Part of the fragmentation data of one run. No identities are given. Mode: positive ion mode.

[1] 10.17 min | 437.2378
* 98.982|100%
* 116.995|14%
* 177.163|8%
* 226.109|7%
* 226.948|5%
* 267.170|13%
* 298.340|5%
* 299.029|4%
* 301.004|5%
* 409.312|6%
* 434.450|5%
* 435.210|6%
* 437.241|23%

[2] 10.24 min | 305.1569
* 83.086|6%
* 91.055|12%
* 169.031|3%
* 170.030|4%
* 212.237|13%
* 213.238|4%
* 214.995|3%
* 234.192|5%
* 258.009|8%
* 303.115|4%
* 303.139|3%
* 303.301|5%
* 305.155|100%

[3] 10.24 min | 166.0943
* 124.087|77%
* 125.079|6%
* 148.087|3%
* 150.071|4%
* 166.097|100%

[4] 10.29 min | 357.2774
* 90.972|8%
* 107.088|10%
* 111.089|9%
* 133.102|16%
* 148.119|5%
* 149.079|6%
* 161.133|5%
* 163.073|5%
* 175.156|7%
* 207.131|5%
* 215.180|16%
* 224.164|4%
* 229.192|7%
* 247.169|10%
* 248.181|4%
* 252.310|5%
* 261.185|7%
* 268.230|4%
* 292.309|6%
* 339.267|5%
* 355.249|4%
* 357.280|100%

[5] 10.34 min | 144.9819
* 85.038|6%
* 121.965|100%
* 131.959|28%
* 144.981|32%

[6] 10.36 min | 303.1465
* 91.051|97%
* 133.086|100%
* 168.001|63%
* 168.038|57%
* 182.083|60%
* 233.021|83%
* 274.051|93%
* 282.276|77%
* 301.102|63%
* 301.234|73%

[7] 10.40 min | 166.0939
* 83.058|5%
* 84.048|6%
* 106.064|7%
* 107.061|5%
* 123.078|8%
* 123.092|5%
* 124.086|100%
* 125.067|9%
* 125.089|6%
* 166.097|73%

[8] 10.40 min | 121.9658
* 105.067|7%
* 107.058|10%
* 121.964|100%

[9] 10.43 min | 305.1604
* 91.053|5%
* 147.002|5%
* 168.039|11%
* 170.030|5%
* 212.237|10%
* 236.049|6%
* 258.013|4%
* 264.964|4%
* 303.146|6%
* 305.156|100%

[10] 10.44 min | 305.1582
* 90.979|4%
* 91.054|12%
* 105.045|4%
* 190.017|5%
* 209.097|6%
* 212.214|4%
* 212.238|17%
* 213.238|9%
* 305.157|100%

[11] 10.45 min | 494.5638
* 90.977|4%
* 98.981|4%
* 159.138|5%
* 175.020|4%
* 232.118|5%
* 288.940|3%
* 373.240|2%
* 427.313|3%
* 437.180|4%
* 440.296|5%
* 477.824|4%
* 492.515|2%
* 494.565|100%

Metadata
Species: Homo sapiens
Mass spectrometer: maXis
Study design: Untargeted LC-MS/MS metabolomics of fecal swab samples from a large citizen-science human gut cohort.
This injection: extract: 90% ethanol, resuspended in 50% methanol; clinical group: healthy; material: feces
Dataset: AmericanGut3K dataset
MassIVE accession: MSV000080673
